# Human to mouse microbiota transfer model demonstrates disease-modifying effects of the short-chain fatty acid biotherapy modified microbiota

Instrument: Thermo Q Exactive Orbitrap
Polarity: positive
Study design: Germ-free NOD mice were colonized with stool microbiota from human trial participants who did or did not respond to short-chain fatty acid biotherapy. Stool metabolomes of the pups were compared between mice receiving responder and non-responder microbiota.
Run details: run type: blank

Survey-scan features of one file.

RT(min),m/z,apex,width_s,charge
4.38,203.107,2.2e5,85,-
4.38,228.233,2.0e5,47,-
4.38,190.144,1.9e5,21,-
4.38,221.140,1.6e5,14,-
4.38,215.128,1.6e5,13,-
4.38,326.217,1.6e5,7,-
4.38,247.155,1.5e5,19,-
4.38,225.102,1.5e5,20,-
4.38,214.217,1.4e5,13,-
4.38,235.119,1.1e5,6,-
4.38,270.206,1.1e5,6,-
4.40,343.295,3.6e5,25,-
4.40,151.149,2.4e5,70,-
4.40,252.159,1.7e5,25,-
4.40,165.092,1.6e5,40,-
4.40,241.144,1.3e5,11,-
4.40,453.410,1.3e5,7,-
4.40,99.044,1.2e5,16,-
4.40,152.071,1.1e5,8,-
4.40,207.081,1.1e5,8,-
4.41,201.197,2.3e5,32,-
4.41,257.043,1.5e5,15,-
4.41,232.155,1.4e5,17,-
4.41,210.149,1.3e5,20,-
4.41,269.214,1.2e5,17,-
4.41,220.134,1.2e5,30,-
4.41,125.071,1.1e5,9,-
4.43,122.097,3.7e5,30,-
4.43,216.139,1.9e5,42,-
4.43,183.150,1.3e5,5,-
4.44,210.170,2.9e5,14,-
4.44,95.086,1.6e5,40,-
4.44,252.190,1.6e5,14,-
4.44,244.155,1.5e5,9,-
4.44,245.079,1.4e5,16,-
4.46,207.127,3.7e5,13,-
4.46,207.176,3.5e5,9,-
4.46,313.176,3.2e5,33,-
4.46,195.139,2.4e5,68,-
4.46,236.074,1.9e5,32,-
4.46,187.134,1.8e5,36,-
4.46,357.145,1.2e5,12,-
4.48,173.118,2.2e5,23,-
4.48,264.181,2.0e5,15,-
4.48,188.165,1.9e5,10,-
4.48,327.202,1.6e5,8,-
4.48,307.097,1.5e5,23,-
4.48,253.144,1.4e5,14,-
4.48,183.175,1.4e5,10,-
4.48,204.160,1.4e5,52,-
4.48,201.169,1.2e5,11,-
4.48,332.187,1.1e5,10,-
4.49,153.091,2.9e5,74,-
4.49,227.086,1.5e5,7,-
4.49,171.138,1.5e5,82,-
4.49,95.061,1.4e5,69,-
4.49,269.175,1.3e5,33,-
4.49,212.174,1.1e5,9,-
4.49,267.159,1.1e5,15,-
4.49,229.154,1.0e5,11,-
4.51,181.123,2.8e5,61,-
4.51,256.166,2.0e5,10,-
4.51,197.118,1.9e5,38,-
4.51,335.220,1.6e5,10,-
4.51,212.936,1.4e5,17,-
4.51,297.243,1.3e5,5,-
4.51,163.039,1.2e5,12,-
4.51,180.110,1.2e5,8,-
4.51,228.169,1.1e5,10,-
4.52,174.149,3.4e5,19,-
4.52,158.118,2.9e5,23,-
4.52,224.209,2.1e5,29,-
4.52,279.094,1.8e5,26,-
4.52,286.202,1.7e5,27,-
4.52,401.248,1.6e5,64,-
4.52,215.185,1.5e5,14,-
4.52,340.784,1.4e5,8,-
4.52,179.144,1.2e5,7,-
4.54,144.139,4.0e5,45,-
4.54,207.180,3.4e5,31,-
4.54,127.112,2.4e5,61,-
4.54,167.143,1.6e5,21,-
4.54,343.154,1.5e5,7,-
4.54,128.959,1.3e5,6,-
4.54,273.170,1.2e5,39,-
4.54,127.076,1.2e5,11,-
4.55,223.155,1.8e5,42,-
4.55,302.270,1.5e5,15,-
4.55,163.141,1.5e5,21,-
4.55,116.107,1.3e5,12,-
4.55,125.060,1.2e5,7,-
4.57,226.192,3.8e5,28,-
4.57,218.139,3.3e5,60,-
4.57,207.186,2.3e5,24,-
4.57,224.164,2.1e5,25,-
4.58,475.326,3.6e5,12,-
4.58,195.102,2.7e5,40,-
4.58,472.378,2.5e5,11,-
4.58,193.134,2.0e5,70,-
4.58,240.196,1.5e5,26,-
4.58,113.060,1.5e5,29,-
4.58,128.950,1.4e5,12,-
4.58,268.191,1.4e5,51,-
4.58,279.232,1.2e5,10,-
4.60,139.112,3.0e5,39,-
4.60,171.102,2.7e5,21,-
4.60,195.066,2.6e5,9,-
4.60,128.082,2.1e5,7,-
4.60,202.181,1.9e5,46,-
4.60,175.149,1.7e5,68,-
4.60,164.108,1.4e5,36,-
4.60,217.144,1.3e5,7,-
4.62,156.139,4.1e5,12,-
4.62,199.134,2.0e5,48,-
4.62,170.154,1.8e5,10,-
4.62,149.133,1.7e5,27,-
4.62,137.096,1.6e5,31,-
4.62,179.129,1.5e5,10,-
4.62,242.176,1.5e5,7,-
4.62,288.166,1.3e5,4,-
4.62,209.139,1.3e5,13,-
4.63,266.185,3.6e5,7,-
4.63,207.193,3.3e5,6,-
4.63,169.086,3.3e5,7,-
4.63,177.113,3.2e5,11,-
4.63,243.198,2.8e5,7,-
4.63,257.100,2.8e5,5,-
4.63,118.065,2.6e5,113,-
4.63,246.134,2.6e5,13,-
4.63,140.082,2.5e5,9,-
4.63,141.091,2.5e5,22,-
4.63,114.067,2.4e5,49,-
4.63,201.113,2.2e5,15,-
4.63,143.107,2.1e5,58,-
4.63,115.076,2.0e5,21,-
4.63,216.124,1.9e5,26,-
4.63,186.113,1.9e5,35,-
4.63,225.111,1.6e5,8,-
4.63,144.102,1.4e5,66,-
4.63,209.118,1.3e5,9,-
4.63,211.144,1.0e5,9,-
4.65,314.181,4.1e5,5,-
4.65,204.124,3.4e5,17,-
4.65,621.383,3.2e5,4,-
4.65,251.150,3.0e5,8,-
4.65,149.097,2.8e5,13,-
4.65,159.102,2.7e5,10,-
4.65,121.101,2.7e5,59,-
4.65,238.143,2.4e5,6,-
4.65,155.071,2.3e5,24,-
4.65,246.171,2.3e5,16,-
4.65,235.081,2.3e5,9,-
4.65,187.097,2.1e5,28,-
4.65,254.103,2.1e5,71,-
4.65,123.081,2.1e5,33,-
4.65,154.123,1.8e5,13,-
4.65,219.113,1.7e5,21,-
4.65,232.119,1.6e5,12,-
4.65,221.140,1.6e5,19,-
4.65,299.713,1.5e5,5,-
4.65,211.109,1.2e5,5,-
4.65,168.077,1.1e5,8,-
4.65,214.142,1.0e5,14,-
4.66,184.134,4.2e5,6,-
4.66,202.145,3.4e5,7,-
4.66,156.102,3.3e5,42,-
4.66,371.266,3.1e5,6,-
4.66,212.129,2.0e5,8,-
4.66,107.086,1.9e5,66,-
4.66,230.103,1.9e5,10,-
4.66,232.155,1.8e5,12,-
4.66,181.086,1.6e5,10,-
4.66,226.108,1.5e5,21,-
4.66,182.155,1.4e5,7,-
4.66,187.145,1.3e5,10,-
4.66,202.108,1.2e5,51,-
4.66,228.134,1.2e5,38,-
4.66,111.081,1.1e5,32,-
4.68,100.112,2.2e5,26,-
4.68,157.086,1.8e5,9,-
4.68,394.190,1.7e5,7,-
4.68,117.055,1.6e5,11,-
4.68,270.193,1.1e5,9,-
4.70,152.107,1.4e5,9,-
4.71,265.257,1.1e5,10,-
4.71,151.090,9.7e4,6,-
4.73,155.118,2.7e5,47,-
4.73,210.113,1.6e5,34,-
4.73,226.905,9.7e4,7,-
4.74,227.140,1.7e5,8,-
4.74,236.138,1.1e5,6,-
4.74,141.108,8.9e4,9,-
4.76,114.055,1.6e5,87,-
4.76,127.087,1.6e5,31,-
4.76,106.972,9.3e4,4,-
4.77,130.967,2.1e5,92,-
4.77,681.484,1.3e5,10,-
4.77,271.061,1.2e5,35,-
4.77,132.965,1.1e5,8,-
4.79,316.285,1.2e5,10,-
4.79,356.857,9.7e4,6,-
4.79,252.158,8.6e4,10,-
4.81,207.124,1.4e5,12,-
4.81,364.343,1.3e5,16,-
4.81,173.166,1.2e5,14,-
4.84,190.144,1.4e5,15,-
4.84,212.034,1.2e5,106,-
4.85,227.166,3.9e5,14,-
4.85,251.150,2.1e5,4,-
4.85,227.086,2.0e5,34,-
4.85,680.478,1.9e5,18,-
4.85,390.314,1.7e5,21,-
4.85,193.123,1.1e5,7,-
4.85,170.154,1.0e5,6,-
4.85,287.238,9.3e4,10,-
4.87,250.052,4.5e5,17,-
4.87,266.185,3.0e5,8,-
4.87,144.066,2.6e5,75,-
4.87,271.153,2.2e5,92,-
4.87,210.150,2.1e5,33,-
4.87,240.143,1.9e5,8,-
4.87,217.144,1.3e5,20,-
4.87,610.867,1.3e5,8,-
4.87,213.124,1.3e5,71,-
4.87,256.164,1.0e5,8,-
4.87,166.976,9.8e4,8,-
4.87,187.108,9.2e4,7,-
4.89,93.307,2.7e5,11,-
4.89,243.198,2.7e5,6,-
4.89,141.092,2.5e5,18,-
4.89,111.044,1.9e5,37,-
4.89,308.569,1.8e5,20,-
4.89,164.092,1.7e5,95,-
4.89,159.102,1.7e5,14,-
4.89,152.071,1.6e5,92,-
4.89,252.109,1.2e5,62,-
4.89,144.977,1.2e5,18,-
4.89,149.018,1.2e5,7,-
4.89,292.877,1.1e5,11,-
4.89,274.937,1.0e5,13,-
4.90,117.091,3.7e5,28,-
4.90,172.098,3.0e5,52,-
4.90,193.096,2.9e5,65,-
4.90,103.956,2.1e5,109,-
4.90,337.213,1.6e5,7,-
4.90,296.052,1.4e5,82,-
4.90,209.103,1.4e5,41,-
4.90,182.155,1.4e5,18,-
4.90,442.271,1.1e5,68,-
4.90,163.141,1.1e5,19,-
4.90,255.146,9.0e4,14,-
4.92,389.813,2.9e5,33,-
4.92,89.071,2.2e5,120,-
4.92,297.145,2.1e5,25,-
4.92,154.087,2.1e5,56,-
4.92,145.134,1.9e5,34,-
4.92,179.129,1.8e5,18,-
4.92,228.160,1.8e5,80,-
4.92,270.156,1.6e5,24,-
4.92,292.909,1.5e5,73,-
4.92,188.176,1.5e5,66,-
4.92,253.129,1.4e5,6,-
4.92,142.050,1.4e5,15,-
4.92,259.167,1.3e5,28,-
4.92,85.065,1.1e5,11,-
4.92,188.092,1.1e5,67,-
4.92,495.291,9.6e4,9,-
4.93,449.193,3.4e5,83,-
4.93,186.124,3.0e5,80,-
4.93,172.117,3.0e5,82,-
4.93,139.051,3.0e5,71,-
4.93,158.082,2.7e5,58,-
4.93,373.274,2.1e5,12,-
4.93,145.097,1.8e5,28,-
4.93,96.957,1.7e5,62,-
4.93,132.066,1.6e5,22,-
4.93,242.187,1.6e5,52,-
4.93,206.103,1.5e5,18,-
4.93,334.867,1.5e5,25,-
4.93,236.074,1.4e5,49,-
4.93,129.103,1.3e5,42,-
4.93,198.077,1.3e5,22,-
4.93,198.124,1.3e5,7,-
4.93,196.097,1.2e5,23,-
4.93,126.092,1.2e5,54,-
4.93,100.040,1.2e5,58,-
4.93,168.077,1.2e5,29,-
4.93,288.094,1.2e5,50,-
4.93,148.040,1.0e5,61,-
4.93,240.124,1.0e5,12,-
4.93,244.119,1.0e5,24,-
4.93,213.112,9.8e4,6,-
4.95,348.773,3.8e5,34,-
4.95,266.124,2.5e5,81,-
4.95,271.093,1.9e5,61,-
4.95,145.986,1.6e5,62,-
4.95,447.177,1.6e5,50,-
4.95,306.255,1.4e5,6,-
4.95,272.113,1.4e5,39,-
4.95,184.061,1.3e5,35,-
4.95,228.088,1.3e5,41,-
4.95,209.139,1.3e5,20,-
4.95,209.069,9.5e4,10,-
4.95,220.133,9.4e4,9,-
4.95,249.207,9.1e4,10,-
4.95,694.847,8.8e4,8,-
4.96,431.182,3.0e5,86,-
4.96,166.089,2.4e5,12,-
4.96,239.107,1.6e5,61,-
4.96,509.277,1.4e5,60,-
4.96,499.329,1.3e5,72,-
4.96,410.338,1.3e5,29,-
4.96,244.141,1.1e5,9,-
4.96,137.096,9.8e4,24,-
4.96,125.060,8.6e4,7,-
4.98,274.141,4.2e5,80,-
4.98,166.051,2.9e5,74,-
4.98,137.984,2.2e5,22,-
4.98,128.107,2.1e5,39,-
4.98,161.092,1.6e5,66,-
4.98,356.856,1.2e5,118,-
4.98,203.956,1.1e5,39,-
4.98,129.957,1.1e5,152,-
4.98,106.972,1.0e5,7,-
4.98,238.180,9.6e4,11,-
4.98,145.086,9.2e4,9,-
5.00,374.858,2.1e5,62,-
5.00,164.067,1.7e5,19,-
5.00,188.165,1.2e5,32,-
5.00,95.086,1.2e5,33,-
5.00,221.140,1.0e5,32,-
5.00,223.108,9.7e4,8,-
5.00,199.109,9.3e4,9,-
5.00,152.107,9.3e4,30,-
5.01,212.117,1.9e5,23,-
5.01,157.086,1.5e5,41,-
5.01,200.129,1.5e5,62,-
5.01,188.104,1.5e5,75,-
5.01,226.937,1.2e5,73,-
5.01,201.103,1.1e5,72,-
5.01,288.254,8.6e4,9,-
5.03,158.097,1.0e5,17,-
5.03,362.024,1.0e5,11,-
5.03,284.295,9.5e4,18,-
5.04,122.547,1.1e5,11,-
5.06,214.154,8.8e4,7,-
5.08,116.107,3.0e5,35,-
5.08,224.113,2.4e5,86,-
5.08,221.118,1.2e5,11,-
5.08,134.082,1.1e5,78,-
5.08,206.166,9.4e4,62,-
5.09,236.093,1.7e5,87,-
5.09,697.523,1.1e5,27,-
5.09,110.060,1.0e5,5,-
5.09,151.149,1.0e5,13,-
5.09,450.196,9.6e4,17,-
5.09,125.060,9.2e4,8,-
5.11,175.119,1.7e5,61,-
5.11,168.111,1.2e5,33,-
5.11,132.965,1.0e5,55,-
5.12,220.155,9.6e4,14,-
5.14,304.177,9.4e4,68,-
5.14,244.141,8.8e4,45,-
5.16,142.117,2.5e5,89,-
5.16,358.919,1.3e5,154,-
5.16,202.119,1.1e5,18,-
5.16,168.066,1.1e5,29,-
5.16,140.071,9.5e4,56,-
5.16,190.144,9.1e4,50,-
5.17,141.051,1.1e5,36,-
5.19,122.081,2.1e5,101,-
5.19,154.123,9.5e4,42,-
5.19,223.155,9.2e4,14,-
5.20,301.205,1.1e5,16,-
5.20,182.118,1.1e5,23,-
5.20,173.166,8.6e4,78,-
5.22,139.095,2.8e5,76,-
5.22,253.155,1.8e5,103,-
5.22,198.124,1.0e5,28,-
5.22,179.064,9.4e4,11,-
5.22,178.123,9.1e4,56,-
5.24,288.108,1.3e5,86,-
5.24,158.093,1.1e5,41,-
5.25,203.108,1.3e5,45,-
5.25,153.103,1.1e5,24,-
5.25,102.128,9.3e4,7,-
5.27,294.219,1.4e5,66,-
5.27,390.314,1.2e5,18,-
5.28,205.102,1.4e5,68,-
5.30,176.092,1.1e5,64,-
5.30,114.100,1.0e5,18,-
5.30,230.103,8.6e4,12,-
5.32,105.954,8.7e4,28,-
5.35,186.945,1.9e5,77,-
5.35,129.066,1.1e5,51,-
5.35,270.193,9.9e4,27,-
5.36,146.166,3.3e5,67,-
5.36,222.113,1.9e5,91,-
5.36,90.092,1.1e5,133,-
5.36,114.083,1.1e5,13,-
